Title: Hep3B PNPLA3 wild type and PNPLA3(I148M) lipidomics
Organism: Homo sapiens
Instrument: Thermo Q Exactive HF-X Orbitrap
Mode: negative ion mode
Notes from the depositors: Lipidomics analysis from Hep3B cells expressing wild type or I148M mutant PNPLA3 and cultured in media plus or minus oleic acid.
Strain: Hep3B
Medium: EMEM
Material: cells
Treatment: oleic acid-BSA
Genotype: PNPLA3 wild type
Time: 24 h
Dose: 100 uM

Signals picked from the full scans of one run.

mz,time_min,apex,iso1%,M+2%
225.007,21.14,9.2e4,-,-
932.863,21.14,7.0e4,67,-
336.941,21.15,8.5e4,-,-
215.005,21.15,6.4e4,-,-
257.052,21.15,4.3e4,-,-
960.895,21.17,6.5e4,67,-
983.828,21.17,4.7e4,89,-
226.966,21.18,1.8e5,-,-
921.769,21.18,5.5e4,70,37
248.948,21.26,2.3e5,-,-
248.969,21.26,1.0e5,-,-
214.433,21.26,6.4e4,-,-
879.766,21.26,6.1e4,-,-
210.998,21.26,4.6e4,-,-
248.975,21.27,2.0e5,-,-
249.036,21.27,1.7e5,-,-
248.940,21.27,1.3e5,-,-
248.984,21.27,1.1e5,-,-
359.071,21.27,8.1e4,-,-
430.928,21.27,5.0e4,-,-
306.919,21.29,1.9e5,-,-
442.894,21.29,1.3e5,-,-
436.877,21.29,4.1e4,-,-
526.855,21.29,3.9e4,-,-
330.036,21.29,3.9e4,-,-
588.898,21.30,1.7e5,-,-
446.906,21.30,1.4e5,-,-
249.029,21.30,1.2e5,-,-
468.897,21.30,1.1e5,-,-
514.893,21.30,1.0e5,-,-
604.872,21.30,7.5e4,-,-
582.880,21.30,6.4e4,-,-
460.943,21.30,6.2e4,-,-
308.916,21.30,6.2e4,-,-
280.898,21.30,5.6e4,-,-
469.913,21.30,5.4e4,-,-
248.993,21.30,4.9e4,-,-
368.889,21.30,4.7e4,-,-
240.928,21.30,3.9e4,-,-
204.940,21.32,9.6e4,-,-
578.869,21.32,6.2e4,-,-
296.893,21.33,7.0e4,-,-
230.931,21.33,6.6e4,-,-
672.859,21.33,4.4e4,-,-
737.580,21.35,8.8e4,-,-
724.873,21.35,5.1e4,-,-
640.912,21.35,5.0e4,-,-
657.474,21.35,4.2e4,-,-
569.514,21.36,5.5e4,-,-
674.934,21.36,5.3e4,-,-
546.927,21.36,4.6e4,-,-
637.590,21.36,4.6e4,-,-
482.336,21.36,4.3e4,-,-
742.922,21.36,4.1e4,-,-
656.885,21.38,1.8e5,12,-
606.947,21.38,6.8e4,-,-
624.868,21.38,4.4e4,-,-
794.632,21.39,5.6e4,-,-
514.454,21.39,3.9e4,-,-
667.624,21.41,9.0e4,-,-
843.592,21.41,4.8e4,-,-
762.601,21.42,1.4e5,43,-
473.282,21.42,5.8e4,-,-
214.431,21.42,5.2e4,-,-
797.603,21.44,2.4e5,49,14
793.629,21.44,1.3e5,-,-
719.586,21.44,7.1e4,-,-
462.322,21.44,4.5e4,-,-
792.860,21.44,4.2e4,-,-
738.583,21.44,4.1e4,-,-
839.619,21.44,4.1e4,56,-
735.582,21.45,2.2e5,42,-
859.587,21.45,1.3e5,57,20
777.634,21.45,4.1e4,-,-
844.596,21.45,3.9e4,-,-
715.613,21.47,6.1e4,-,-
742.632,21.47,4.4e4,-,-
294.950,21.50,2.9e5,-,-
612.564,21.50,6.6e4,-,-
646.857,21.50,5.1e4,-,-
728.603,21.50,4.4e4,-,-
532.942,21.51,4.2e4,-,-
215.128,21.51,4.0e4,-,-
324.969,21.51,3.9e4,-,-
400.909,21.53,1.5e5,-,-
960.896,21.53,7.7e4,-,-
985.844,21.54,1.9e5,67,-
407.169,21.54,5.9e4,-,-
430.928,21.54,4.9e4,-,-
300.902,21.54,4.0e4,-,-
267.010,21.55,1.8e5,-,-
248.891,21.55,1.6e5,-,-
248.984,21.55,7.6e4,-,-
248.932,21.55,6.2e4,-,-
373.050,21.55,3.9e4,-,-
396.967,21.55,3.9e4,-,-
387.102,21.55,3.8e4,-,-
250.109,21.57,1.2e5,-,-
247.820,21.57,1.2e5,-,-
959.828,21.57,8.9e4,46,-
248.941,21.57,8.7e4,-,-
248.936,21.57,7.4e4,-,-
248.989,21.57,6.9e4,-,-
248.714,21.57,4.1e4,-,-
371.045,21.57,4.0e4,-,-
249.032,21.58,2.0e5,-,-
204.970,21.58,1.6e5,-,-
286.027,21.60,1.8e5,-,-
401.925,21.60,7.4e4,-,-
435.894,21.60,7.0e4,-,-
464.955,21.60,4.0e4,-,-
229.108,21.60,4.0e4,-,-
248.948,21.61,1.9e5,-,-
639.593,21.61,1.2e5,49,-
248.884,21.61,1.1e5,-,-
214.433,21.61,5.5e4,-,-
265.951,21.61,5.0e4,-,-
536.884,21.63,1.8e5,-,-
374.907,21.63,1.6e5,-,-
430.069,21.63,9.1e4,-,-
248.927,21.63,5.9e4,-,-
453.926,21.63,5.4e4,-,-
352.988,21.63,4.9e4,-,-
505.939,21.63,4.5e4,-,-
460.943,21.63,3.8e4,-,-
503.935,21.63,3.8e4,-,-
333.938,21.64,8.6e4,-,-
274.977,21.66,2.4e5,-,-
538.959,21.66,1.3e5,-,-
584.533,21.66,1.1e5,20,-
485.420,21.66,9.7e4,31,-
410.951,21.66,8.3e4,-,-
541.484,21.66,7.2e4,-,-
572.924,21.66,7.1e4,-,-
859.587,21.66,7.0e4,62,-
695.654,21.66,6.8e4,49,-
367.961,21.66,5.9e4,-,-
376.903,21.66,5.6e4,-,-
364.879,21.66,5.2e4,-,-
597.546,21.66,5.0e4,-,-
392.956,21.66,4.5e4,-,-
488.893,21.66,4.4e4,-,-
646.856,21.66,4.3e4,-,-
624.869,21.66,4.2e4,-,-
504.936,21.67,3.6e5,-,-
611.562,21.67,1.8e5,-,-
656.885,21.67,1.8e5,-,-
814.601,21.67,1.3e5,-,-
797.602,21.67,1.1e5,-,-
762.601,21.67,1.0e5,-,-
273.980,21.67,6.8e4,-,-
457.388,21.67,6.5e4,-,-
723.686,21.67,5.1e4,-,-
668.626,21.67,4.6e4,-,-
546.926,21.67,4.4e4,-,-
724.873,21.67,4.3e4,-,-
792.860,21.67,3.9e4,-,-
330.036,21.67,3.7e4,-,-
510.881,21.69,9.7e4,-,-
674.934,21.69,6.9e4,-,-
578.869,21.69,6.3e4,-,-
295.952,21.69,3.9e4,-,-
528.930,21.69,3.8e4,-,-
444.891,21.70,4.6e4,-,-
269.212,21.70,3.8e4,-,-
241.996,21.72,7.4e4,-,-
332.922,21.75,1.3e5,-,-
362.941,21.75,7.9e4,-,-
404.929,21.75,5.3e4,-,-
336.942,21.75,4.4e4,-,-
225.007,21.76,4.2e4,-,-
317.951,21.79,6.5e4,-,-
587.471,21.81,5.3e4,36,-
775.791,21.81,4.1e4,-,-
334.997,21.82,2.0e5,-,-
325.184,21.82,1.7e5,20,-
677.682,21.82,1.4e5,53,-
719.729,21.82,8.1e4,67,-
733.744,21.82,7.9e4,70,-
706.717,21.82,7.9e4,-,-
559.440,21.82,7.3e4,-,-
531.409,21.82,6.3e4,-,-
552.544,21.82,6.1e4,-,-
692.701,21.82,5.2e4,-,-
580.575,21.82,4.8e4,-,-
636.638,21.82,4.4e4,-,-
776.794,21.82,4.3e4,-,-
567.536,21.82,4.3e4,-,-
506.982,21.82,3.8e4,62,-
442.894,21.83,1.2e5,-,-
514.893,21.83,1.2e5,-,-
582.880,21.83,7.4e4,-,-
369.337,21.83,4.4e4,-,-
703.591,21.83,3.9e4,-,-
374.906,21.85,1.4e5,-,-
498.153,21.85,6.7e4,-,-
297.153,21.85,6.4e4,-,-
594.591,21.85,4.9e4,-,-
673.481,21.85,4.9e4,-,-
248.941,21.85,4.2e4,-,-
553.502,21.85,3.9e4,-,-
485.000,21.86,1.6e5,-,-
241.996,21.86,1.2e5,-,-
705.713,21.86,1.2e5,-,-
691.697,21.86,1.1e5,-,-
339.200,21.86,9.2e4,-,-
804.576,21.86,6.7e4,49,-
761.775,21.86,6.6e4,-,-
392.956,21.86,5.8e4,-,-
242.995,21.86,5.5e4,-,-
214.429,21.86,5.4e4,-,-
240.928,21.86,4.7e4,-,-
469.426,21.86,4.1e4,-,-
556.881,21.86,4.0e4,-,-
311.169,21.88,2.0e5,-,-
219.878,21.88,1.1e5,-,-
789.807,21.88,5.2e4,-,-
464.955,21.88,4.7e4,-,-
608.607,21.88,4.5e4,-,-
402.984,21.91,1.9e5,-,-
1013.876,21.91,9.3e4,62,-
218.878,21.91,8.1e4,-,-
248.976,21.91,7.9e4,-,-
359.071,21.91,6.1e4,-,-
538.959,21.92,1.2e5,-,-
265.951,21.92,6.0e4,-,-
407.169,21.92,5.3e4,-,-
430.069,21.94,7.4e4,-,-
357.011,21.94,5.1e4,-,-
286.027,21.95,1.4e5,-,-
204.970,21.95,1.4e5,-,-
436.949,21.95,1.1e5,-,-
247.820,21.95,1.1e5,-,-
250.108,21.95,1.0e5,-,-
296.893,21.95,8.3e4,-,-
214.432,21.95,7.6e4,-,-
308.916,21.95,6.4e4,-,-
274.977,21.97,2.1e5,-,-
536.884,21.97,1.9e5,-,-
470.972,21.97,1.6e5,-,-
333.938,21.97,9.0e4,-,-
401.925,21.97,6.5e4,-,-
376.904,21.97,5.6e4,-,-
367.961,21.97,4.6e4,-,-
504.936,21.98,3.6e5,9,-
352.988,22.00,4.5e4,-,-
312.888,22.00,3.7e4,-,-
410.951,22.01,7.7e4,-,-
542.486,22.01,4.8e4,-,-
546.926,22.01,4.2e4,-,-
229.906,22.06,5.9e4,-,-
861.592,22.07,4.6e4,-,-
566.901,22.07,4.1e4,-,-
248.885,22.09,6.9e4,-,-
473.282,22.13,5.5e4,-,-
244.900,22.15,1.7e5,-,-
815.605,22.16,8.1e4,-,-
811.582,22.16,3.9e4,-,-
844.596,22.18,5.1e4,43,-
1096.857,22.18,4.8e4,-,-
621.475,22.18,3.8e4,-,-
859.588,22.19,1.8e5,61,-
677.542,22.19,4.8e4,-,-
297.059,22.21,5.1e4,-,-
330.036,22.21,4.1e4,-,-
742.633,22.21,4.0e4,-,-
724.689,22.22,4.2e4,-,-
714.844,22.24,4.7e4,-,-
578.869,22.25,8.5e4,-,-
348.954,22.25,7.8e4,-,-
241.996,22.25,7.2e4,-,-
747.760,22.25,6.0e4,-,-
580.866,22.25,4.0e4,-,-
460.943,22.25,3.7e4,-,-
248.888,22.27,1.1e5,-,-
606.947,22.27,8.1e4,-,-
296.893,22.27,6.8e4,-,-
248.931,22.27,4.3e4,-,-
299.259,22.27,3.9e4,-,-
497.458,22.27,3.9e4,-,-
249.029,22.29,1.0e5,-,-
469.913,22.29,5.7e4,-,-
640.911,22.29,5.0e4,-,-
373.050,22.29,4.7e4,-,-
624.868,22.29,4.1e4,-,-
444.891,22.29,3.9e4,-,-
510.881,22.30,8.7e4,-,-
401.925,22.30,6.0e4,-,-
364.879,22.33,4.5e4,-,-
248.884,22.37,7.0e4,-,-
581.138,22.37,3.9e4,-,-
226.965,22.39,4.2e4,-,-
248.891,22.40,9.4e4,-,-
646.857,22.40,5.7e4,-,-
280.898,22.43,5.1e4,-,-
273.980,22.45,5.7e4,-,-
481.332,22.46,9.3e4,-,-
250.109,22.46,6.2e4,-,-
247.820,22.46,5.7e4,-,-
688.957,22.46,4.5e4,-,-
226.965,22.65,4.1e4,-,-
297.162,22.66,4.0e4,-,-
582.530,22.73,6.8e4,-,-
242.994,22.74,4.7e4,-,-
248.887,22.76,7.7e4,-,-
792.860,22.77,5.6e4,-,-
249.033,22.79,7.8e4,-,-
248.941,22.79,4.7e4,-,-
299.980,22.80,4.2e4,-,-
751.717,22.83,4.3e4,-,-
482.336,22.83,3.9e4,-,-
764.608,22.85,3.9e4,-,-
214.434,22.90,4.9e4,-,-
625.578,22.91,3.8e4,-,-
621.475,22.99,4.8e4,-,-
781.608,22.99,4.6e4,-,-
695.656,23.05,7.8e4,-,-
841.627,23.05,4.2e4,-,-
727.648,23.06,8.8e4,-,-
812.585,23.06,4.3e4,-,-
569.495,23.06,4.1e4,-,-
815.563,23.06,3.9e4,-,-
203.060,23.08,3.8e4,-,-
297.243,23.14,4.1e4,-,-
300.096,23.16,4.8e4,-,-
795.588,23.19,4.5e4,-,-
843.593,23.21,1.5e5,-,-
1095.852,23.21,1.0e5,-,-
845.597,23.22,4.8e4,-,-
713.537,23.22,4.2e4,-,-
794.632,23.24,1.5e5,29,-
486.423,23.28,4.9e4,-,-
723.626,23.28,4.1e4,-,-
484.445,23.28,4.0e4,-,-
609.558,23.30,1.7e5,-,-
471.404,23.30,6.5e4,-,-
713.620,23.31,1.8e5,-,-
803.823,23.31,4.1e4,-,-
425.400,23.33,2.3e5,34,-
1011.871,23.33,1.1e5,73,-
612.565,23.33,9.7e4,-,-
249.031,23.33,8.0e4,-,-
277.145,23.33,4.9e4,-,-
497.439,23.33,4.4e4,-,-
622.623,23.33,4.3e4,-,-
687.485,23.33,4.2e4,-,-
717.611,23.33,4.1e4,-,-
453.431,23.34,3.3e5,33,10
701.584,23.34,3.2e5,51,-
509.494,23.34,3.0e5,37,-
709.646,23.34,2.8e5,-,-
495.478,23.34,2.4e5,42,-
565.556,23.34,1.8e5,42,-
411.384,23.34,1.6e5,25,-
551.541,23.34,1.4e5,-,-
593.588,23.34,1.3e5,-,-
541.485,23.34,1.2e5,-,-
455.410,23.34,1.1e5,31,-
579.572,23.34,1.1e5,-,-
498.153,23.34,9.2e4,-,-
248.948,23.34,8.5e4,-,-
383.353,23.34,8.0e4,-,-
572.924,23.34,7.5e4,-,-
761.604,23.34,6.6e4,-,-
674.934,23.34,6.4e4,-,-
696.658,23.34,5.0e4,-,-
295.951,23.34,4.7e4,-,-
312.172,23.34,4.4e4,-,-
810.910,23.34,4.0e4,-,-
740.847,23.34,3.9e4,-,-
280.898,23.34,3.9e4,-,-
386.940,23.34,3.8e4,-,-
467.447,23.36,3.2e5,40,-
439.415,23.36,2.8e5,36,-
523.509,23.36,2.1e5,39,-
397.368,23.36,1.8e5,29,-
241.996,23.36,1.1e5,30,-
607.604,23.36,9.7e4,42,-
214.434,23.36,9.5e4,-,-
457.388,23.36,8.1e4,-,-
559.440,23.36,7.3e4,48,-
249.036,23.36,6.6e4,-,-
248.891,23.36,6.3e4,-,-
677.682,23.36,6.1e4,-,-
539.505,23.36,5.6e4,-,-
742.922,23.36,4.8e4,-,-
493.463,23.36,4.6e4,-,-
469.426,23.36,4.2e4,-,-
497.458,23.36,4.1e4,-,-
302.832,23.36,3.8e4,-,-
248.972,23.37,3.1e5,-,-
1028.869,23.37,2.3e5,-,-
537.525,23.37,2.2e5,-,-
743.595,23.37,1.9e5,-,-
650.654,23.37,3.9e4,-,-
782.832,23.37,3.8e4,-,-
296.893,23.39,5.4e4,-,-
243.160,23.39,3.8e4,-,-
567.536,23.39,3.7e4,-,-
471.387,23.40,4.9e4,-,-
